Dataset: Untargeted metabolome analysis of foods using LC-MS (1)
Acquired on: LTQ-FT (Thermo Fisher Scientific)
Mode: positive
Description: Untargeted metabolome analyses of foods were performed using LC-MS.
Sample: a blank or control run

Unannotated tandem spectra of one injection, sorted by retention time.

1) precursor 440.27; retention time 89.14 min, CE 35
(135.22,14);(148.97,17);(163.16,9);(201.12,6);(226.92,8);(231.23,5);(234.17,26);(241.29,26);(245.50,19);(257.12,16);(281.96,14);(283.22,23);(295.41,8);(310.09,7);(313.12,7);(354.42,15);(386.39,8);(392.46,9);(394.28,13);(399.07,22);(405.27,32);(409.42,14);(410.30,15);(422.08,100);(423.06,9)

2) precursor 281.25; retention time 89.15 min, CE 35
(94.77,5);(96.95,4);(107.23,5);(109.08,14);(112.97,7);(121.27,7);(125.18,4);(127.22,4);(132.37,5);(135.05,6);(137.02,5);(139.21,10);(147.06,12);(163.41,3);(165.32,14);(197.26,15);(199.23,4);(205.16,15);(217.33,9);(219.08,5);(221.39,11);(223.14,28);(235.39,4);(238.30,7);(239.23,68);(245.27,62);(249.91,8);(253.46,4);(263.19,100);(264.88,5)

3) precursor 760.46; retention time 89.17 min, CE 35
(373.06,3);(374.53,3);(417.42,4);(426.36,3);(442.15,7);(520.66,4);(639.44,7);(655.46,5);(743.35,27);(744.33,100)

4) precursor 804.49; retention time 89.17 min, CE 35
(265.25,10);(309.18,4);(323.98,4);(354.43,9);(397.61,8);(398.23,3);(417.38,6);(417.99,9);(550.13,5);(567.53,6);(637.10,9);(639.33,4);(684.60,5);(700.22,6);(725.25,15);(743.69,10);(744.33,13);(745.73,9);(787.24,100);(788.26,89)

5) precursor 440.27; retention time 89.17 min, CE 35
(165.09,7);(175.26,11);(184.95,3);(196.76,22);(199.15,23);(221.15,3);(277.23,28);(295.18,7);(296.35,5);(299.14,7);(317.18,3);(327.36,15);(335.47,13);(339.55,5);(351.44,4);(376.32,4);(391.53,7);(394.43,15);(398.97,5);(420.42,4);(422.32,100);(423.32,28);(425.14,5);(431.54,12)

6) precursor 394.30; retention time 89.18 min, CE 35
(135.15,86);(161.17,77);(185.23,15);(283.31,58);(318.37,11);(327.30,66);(341.21,65);(352.96,46);(362.92,16);(376.95,100);(392.20,16)

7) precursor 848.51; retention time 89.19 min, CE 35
(267.27,10);(308.96,5);(327.29,4);(328.86,4);(373.14,10);(548.92,3);(655.34,5);(686.28,4);(727.53,5);(743.55,3);(831.31,100)

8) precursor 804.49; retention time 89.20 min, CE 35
(264.87,4);(373.18,10);(416.75,4);(507.31,5);(549.14,3);(550.33,4);(596.18,5);(681.28,3);(683.34,11);(700.25,3);(743.31,6);(787.31,100);(788.28,54)

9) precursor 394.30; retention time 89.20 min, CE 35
(198.91,62);(203.05,100);(213.01,41);(228.01,75);(252.16,71);(253.58,17);(259.28,56);(341.22,31);(348.46,74);(376.44,33);(377.42,95);(385.94,65)

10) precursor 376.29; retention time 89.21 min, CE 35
(106.03,16);(152.91,8);(154.10,15);(171.24,7);(246.53,14);(253.64,15);(268.29,31);(282.99,11);(288.31,8);(312.87,9);(327.05,7);(341.47,100);(359.03,79)

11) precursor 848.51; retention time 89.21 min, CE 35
(303.64,13);(312.88,15);(353.16,9);(354.36,5);(356.88,14);(373.62,10);(405.39,4);(415.50,10);(417.97,5);(445.32,5);(446.48,13);(500.13,5);(596.40,6);(639.23,8);(682.06,24);(684.68,6);(711.28,17);(728.23,18);(729.27,10);(744.44,9);(788.41,21);(832.39,94);(833.29,100)

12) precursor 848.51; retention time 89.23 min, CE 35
(248.92,4);(251.21,4);(295.53,3);(309.11,4);(352.93,5);(417.17,6);(445.51,3);(485.35,3);(611.22,5);(639.26,4);(652.13,3);(727.40,4);(787.11,4);(831.41,100)

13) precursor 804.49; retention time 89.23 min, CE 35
(374.43,5);(416.18,4);(494.42,5);(524.52,4);(568.27,3);(594.00,4);(684.17,8);(699.35,6);(744.67,3);(770.85,4);(787.32,100);(788.43,79)

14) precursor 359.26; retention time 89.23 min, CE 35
(109.21,4);(147.01,3);(182.98,4);(187.08,3);(233.04,5);(251.20,24);(265.12,5);(284.73,5);(303.91,4);(323.45,3);(341.29,100);(343.01,4)

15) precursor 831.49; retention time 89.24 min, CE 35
(506.84,100);(549.45,76);(700.19,47);(725.05,99);(727.61,76);(787.09,63);(790.02,43)

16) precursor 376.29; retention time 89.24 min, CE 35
(143.03,12);(169.03,3);(183.08,8);(187.07,16);(236.16,9);(291.18,18);(298.97,7);(335.43,9);(341.36,100);(344.78,5);(358.72,35)

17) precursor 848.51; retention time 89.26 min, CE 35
(249.25,4);(372.96,9);(383.19,6);(441.14,5);(485.28,7);(621.48,5);(812.98,7);(831.29,100)

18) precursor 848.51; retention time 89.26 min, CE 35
(295.14,5);(297.27,8);(310.34,6);(311.13,5);(327.25,3);(338.47,3);(355.39,5);(357.23,7);(359.11,4);(374.16,21);(397.37,3);(417.95,11);(427.87,5);(445.37,3);(459.15,4);(462.26,3);(490.00,5);(533.29,4);(549.42,7);(579.06,5);(657.44,10);(681.42,6);(727.31,8);(728.28,11);(743.40,9);(744.48,4);(787.18,8);(788.21,6);(811.49,6);(831.36,73);(832.28,100)

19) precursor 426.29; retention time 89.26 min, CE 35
(266.32,38);(281.16,64);(303.45,33);(305.23,46);(340.09,100);(355.37,82);(377.03,88);(380.30,91);(385.68,85);(390.87,32);(407.68,89);(408.29,68)

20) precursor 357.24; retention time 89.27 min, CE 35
(173.01,7);(187.14,7);(233.47,5);(247.33,17);(251.33,25);(273.06,8);(323.10,7);(341.26,100);(342.35,4)

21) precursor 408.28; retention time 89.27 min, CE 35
(197.12,17);(200.96,15);(212.92,20);(237.52,17);(242.94,12);(253.38,19);(258.39,36);(267.08,10);(345.35,16);(355.18,50);(358.64,19);(367.17,26);(376.22,25);(377.20,27);(380.62,49);(390.49,97);(399.23,100)

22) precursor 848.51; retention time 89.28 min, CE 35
(252.23,14);(311.04,6);(353.58,5);(370.40,10);(373.14,17);(374.30,5);(461.21,6);(486.36,3);(533.41,5);(544.23,3);(562.70,3);(567.58,5);(725.51,4);(727.53,8);(728.54,10);(744.15,5);(787.49,4);(831.33,100);(832.41,71)

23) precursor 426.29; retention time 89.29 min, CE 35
(122.53,6);(161.07,24);(244.03,100);(255.44,11);(277.70,14);(279.06,12);(297.76,22);(312.19,22);(348.27,14);(359.12,20);(366.19,21);(384.96,18);(385.77,26);(390.46,36);(396.20,24);(407.30,5);(408.38,19);(409.44,25)

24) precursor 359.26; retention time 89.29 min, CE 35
(165.10,4);(176.80,3);(187.04,3);(251.33,29);(265.28,13);(315.38,8);(341.20,100)

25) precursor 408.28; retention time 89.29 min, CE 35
(211.09,93);(235.46,44);(239.36,36);(242.96,68);(252.99,45);(257.31,25);(342.79,23);(371.83,18);(377.39,20);(390.46,100);(391.21,69)

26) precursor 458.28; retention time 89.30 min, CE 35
(168.98,16);(171.11,14);(255.16,58);(339.64,27);(342.22,30);(356.07,29);(364.27,22);(400.47,99);(412.56,16);(440.29,16);(441.21,100)

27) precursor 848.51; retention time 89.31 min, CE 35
(329.31,6);(330.12,4);(353.03,7);(356.75,5);(373.20,5);(390.20,5);(402.33,6);(417.00,4);(507.33,8);(529.53,8);(639.19,8);(710.58,3);(727.36,19);(728.34,9);(787.52,6);(788.22,4);(831.32,100);(832.30,85)

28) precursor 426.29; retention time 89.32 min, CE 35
(155.24,15);(171.21,14);(215.20,27);(227.25,30);(252.22,28);(280.96,16);(287.37,54);(315.37,32);(369.20,48);(371.72,38);(372.89,36);(377.10,12);(380.93,26);(386.30,24);(391.00,25);(407.18,49);(408.28,100);(414.09,50)

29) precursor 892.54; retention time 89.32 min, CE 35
(289.08,20);(427.66,23);(579.10,12);(783.71,100);(787.18,48);(875.16,83)

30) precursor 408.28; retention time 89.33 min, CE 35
(141.17,14);(166.86,24);(265.26,44);(308.44,16);(320.00,13);(332.43,63);(337.16,33);(343.73,31);(358.94,100);(372.11,24);(380.31,24)

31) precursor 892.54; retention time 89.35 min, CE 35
(265.07,35);(309.33,10);(315.21,24);(323.31,24);(335.81,7);(407.86,22);(445.34,8);(461.39,11);(567.00,8);(616.50,33);(753.81,32);(800.20,24);(875.29,100)

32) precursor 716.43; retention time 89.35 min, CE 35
(257.05,4);(309.12,4);(363.72,3);(373.29,8);(387.71,4);(553.12,4);(593.19,7);(595.31,19);(634.46,7);(655.27,4);(670.56,4);(674.83,4);(699.31,100);(700.41,4)

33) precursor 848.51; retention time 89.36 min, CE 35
(284.22,15);(309.12,29);(373.40,44);(445.46,29);(728.44,60);(729.67,7);(789.60,22);(832.53,69);(833.42,100)

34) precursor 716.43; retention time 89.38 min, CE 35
(221.13,12);(266.97,4);(353.50,5);(373.21,10);(383.32,9);(425.13,8);(453.32,7);(504.82,11);(507.01,6);(567.20,6);(595.23,14);(655.55,5);(671.37,5);(681.37,4);(697.71,8);(699.30,100);(707.27,18)

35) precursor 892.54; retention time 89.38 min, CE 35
(373.40,22);(485.26,33);(506.84,47);(662.30,56);(836.65,62);(875.11,100);(875.88,20)

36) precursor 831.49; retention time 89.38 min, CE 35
(265.36,100);(336.95,73);(350.06,24);(355.24,25);(506.96,42);(580.75,41);(618.78,90);(636.97,76);(678.19,32);(762.49,25)

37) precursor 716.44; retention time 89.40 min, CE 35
(442.88,8);(460.71,7);(530.45,3);(595.14,16);(637.22,7);(655.72,4);(698.74,15);(699.37,100)

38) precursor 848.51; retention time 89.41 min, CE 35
(329.09,15);(333.13,21);(373.27,5);(384.36,29);(462.05,13);(488.48,10);(507.50,6);(728.10,8);(728.72,17);(789.47,19);(815.31,17);(832.35,100);(833.36,28)

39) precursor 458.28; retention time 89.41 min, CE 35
(168.86,41);(182.83,19);(184.12,17);(185.21,15);(221.21,27);(303.19,44);(305.21,35);(339.53,100);(359.35,18);(370.84,29);(388.56,26);(404.18,27);(408.30,16);(422.61,31);(423.59,95);(427.40,51);(429.28,35);(439.72,34);(444.17,12)

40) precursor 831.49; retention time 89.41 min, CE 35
(315.04,33);(445.38,33);(743.52,100);(785.57,61)
